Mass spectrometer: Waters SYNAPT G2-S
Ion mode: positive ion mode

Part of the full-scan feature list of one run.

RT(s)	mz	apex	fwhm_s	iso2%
283	475.325	2.4e3	157	-
283	172.095	2.2e3	101	-
283	601.875	2.0e3	38	-
283	623.887	1.7e3	38	-
286	471.287	9.9e3	177	-
286	308.207	2.8e3	370	-
286	486.306	2.4e3	125	-
286	537.353	2.4e3	108	-
286	365.161	2.0e3	93	-
286	210.160	1.9e3	55	-
286	460.276	1.9e3	104	-
289	806.555	6.3e3	32	-
289	661.467	3.5e3	63	-
289	521.380	2.2e3	105	-
289	503.309	2.1e3	52	-
289	121.028	1.8e3	32	-
289	936.568	1.8e3	40	-
289	471.331	1.7e3	26	-
289	540.446	1.7e3	20	-
289	359.218	1.6e3	23	-
294	226.216	2.0e3	32	-
294	74.097	2.0e3	58	-
294	225.179	1.9e3	26	-
294	579.861	1.9e3	20	-
294	363.309	1.6e3	44	-
297	447.346	3.0e3	171	-
297	230.165	2.4e3	350	-
297	472.320	2.4e3	370	-
297	255.232	2.1e3	156	-
297	200.073	2.0e3	130	-
297	133.101	1.8e3	32	-
297	393.209	1.8e3	26	-
300	469.328	1.1e4	154	-
300	485.302	7.1e3	145	-
300	665.463	2.3e3	96	-
300	727.951	2.0e3	55	-
300	441.326	1.8e3	26	-
303	449.363	2.4e3	128	-
303	226.180	2.1e3	136	-
303	289.253	1.9e3	26	-
303	590.422	1.8e3	75	-
303	407.337	1.7e3	46	-
306	842.509	1.1e4	9	-
306	800.576	1.0e4	15	-
306	822.561	3.8e3	12	-
306	587.867	2.3e3	309	-
306	556.442	2.0e3	116	-
306	1184.845	1.8e3	21	-
306	453.210	1.7e3	24	-
309	683.421	5.3e3	93	-
309	798.562	4.3e3	12	-
309	470.332	3.8e3	162	-
309	137.096	2.8e3	373	-
309	667.414	2.8e3	347	-
312	465.338	2.7e3	96	-
312	97.076	2.7e3	370	-
312	736.490	2.3e3	35	-
312	273.167	2.2e3	157	-
312	513.322	1.8e3	26	-
312	211.110	1.6e3	26	-
315	706.487	2.0e3	34	-
315	483.341	1.7e3	46	-
315	952.578	1.6e3	18	-
318	503.308	2.1e3	52	-
318	133.068	1.9e3	90	-
318	152.989	1.8e3	32	-
323	277.105	2.2e3	157	-
326	820.509	1.2e4	14	-
329	355.078	3.2e3	373	-
332	612.556	2.4e3	72	-
332	132.102	2.2e3	116	-
332	663.453	2.1e3	116	-
332	604.354	2.0e3	122	-
332	121.966	1.9e3	46	-
332	327.229	1.7e3	23	-
335	625.519	1.3e4	15	-
335	792.558	6.7e3	18	-
335	519.377	2.1e3	44	-
335	114.111	2.0e3	154	-
335	353.266	1.8e3	38	-
338	735.436	1.0e4	9	-
338	337.273	5.6e3	23	-
338	848.517	2.0e3	43	-
338	210.159	1.8e3	26	-
341	634.448	2.2e3	93	-
341	513.322	2.0e3	20	-
341	74.097	1.8e3	29	-
341	333.146	1.6e3	26	-
344	738.507	1.0e4	9	-
344	857.595	2.3e3	15	-
344	242.284	1.9e3	87	-
344	363.310	1.8e3	23	-
344	936.567	1.7e3	26	-
347	566.426	2.3e3	335	-
347	814.573	2.0e3	52	-
347	617.886	2.0e3	78	-
347	427.283	1.8e3	17	-
352	718.537	9.6e3	17	-
352	195.186	3.0e3	370	-
352	675.920	2.7e3	373	-
352	577.413	2.4e3	370	-
352	409.181	2.1e3	145	-
352	705.938	2.0e3	122	-
352	249.185	1.6e3	29	-
355	106.037	3.3e3	367	-
355	609.880	2.8e3	370	-
358	141.102	1.1e4	379	-
358	573.487	7.0e3	15	-
358	714.505	6.4e3	15	-
358	519.391	2.3e3	67	-
358	267.172	2.0e3	137	-
358	689.425	1.6e3	35	-
361	621.438	2.6e3	151	-
361	118.123	2.2e3	113	-
361	519.384	2.2e3	64	-
364	638.571	3.9e3	93	-
364	623.386	3.2e3	373	-
364	560.327	2.3e3	162	-
364	289.253	2.2e3	43	-
367	313.274	1.1e4	12	-
367	340.352	1.1e4	157	-
367	730.537	1.0e4	12	-
367	328.321	9.3e3	206	-
367	834.587	9.0e3	18	-
367	175.148	6.5e3	15	-
367	135.117	6.1e3	15	-
367	149.133	6.0e3	15	-
367	366.373	5.9e3	125	-
367	503.326	5.6e3	21	-
367	95.086	3.6e3	38	-
367	367.334	3.6e3	152	-
367	121.101	3.0e3	177	-
367	254.248	2.9e3	64	-
367	123.117	2.8e3	23	-
367	441.324	2.8e3	52	-
367	226.216	2.5e3	29	-
367	355.283	2.4e3	131	-
367	614.408	2.3e3	64	-
367	159.117	2.3e3	466	-
367	312.167	2.3e3	52	-
367	280.263	2.3e3	84	-
370	783.512	8.6e3	15	-
370	719.456	7.1e3	15	-
370	343.296	3.1e3	168	-
373	371.054	2.4e3	200	-
376	786.525	5.1e3	17	-
376	705.939	2.3e3	23	-
384	670.449	6.1e3	17	-
384	494.565	4.6e3	81	-
384	267.158	1.8e3	17	-
387	708.488	3.3e3	254	-
387	587.868	2.0e3	26	-
387	634.450	1.9e3	40	-
387	836.087	1.9e3	26	-
387	661.912	1.9e3	20	-
390	854.566	1.2e4	12	-
390	468.388	1.9e3	20	-
393	528.405	2.0e3	12	-
393	319.226	1.8e3	35	-
393	200.073	1.7e3	23	-
396	339.289	1.1e4	26	-
399	549.487	1.1e4	9	-
399	293.174	2.7e3	274	-
413	628.954	2.1e3	72	-
416	649.518	1.2e4	9	-
416	728.579	8.3e3	12	-
416	739.528	7.8e3	20	-
422	478.328	1.0e4	15	-
422	880.487	9.6e3	21	-
422	838.510	7.2e3	15	-
422	60.081	7.2e3	18	-
425	864.514	1.2e4	18	-
425	887.558	9.8e3	23	-
425	861.668	6.6e3	15	-
425	104.107	3.2e3	203	-
428	269.226	1.3e4	17	-
428	645.544	9.7e3	17	-
428	758.619	9.2e3	15	-
428	361.273	5.7e3	12	-
428	343.263	4.9e3	12	-
428	583.323	3.8e3	20	-
431	251.047	2.1e3	20	-
434	872.553	7.4e3	14	-
434	785.493	7.2e3	11	-
434	175.148	2.5e3	137	-
438	754.533	6.5e3	14	-
441	582.272	3.1e3	69	-
441	343.296	2.4e3	122	-
441	609.280	2.2e3	17	-
441	604.352	2.1e3	20	-
441	266.172	2.1e3	17	-
441	441.323	1.9e3	29	-
444	640.586	1.0e4	61	-
444	804.491	5.0e3	12	-
444	431.392	2.7e3	122	-
444	114.091	2.4e3	17	-
444	519.388	2.3e3	84	-
444	317.115	2.2e3	17	-
444	727.449	2.2e3	17	-
444	569.379	2.1e3	20	-
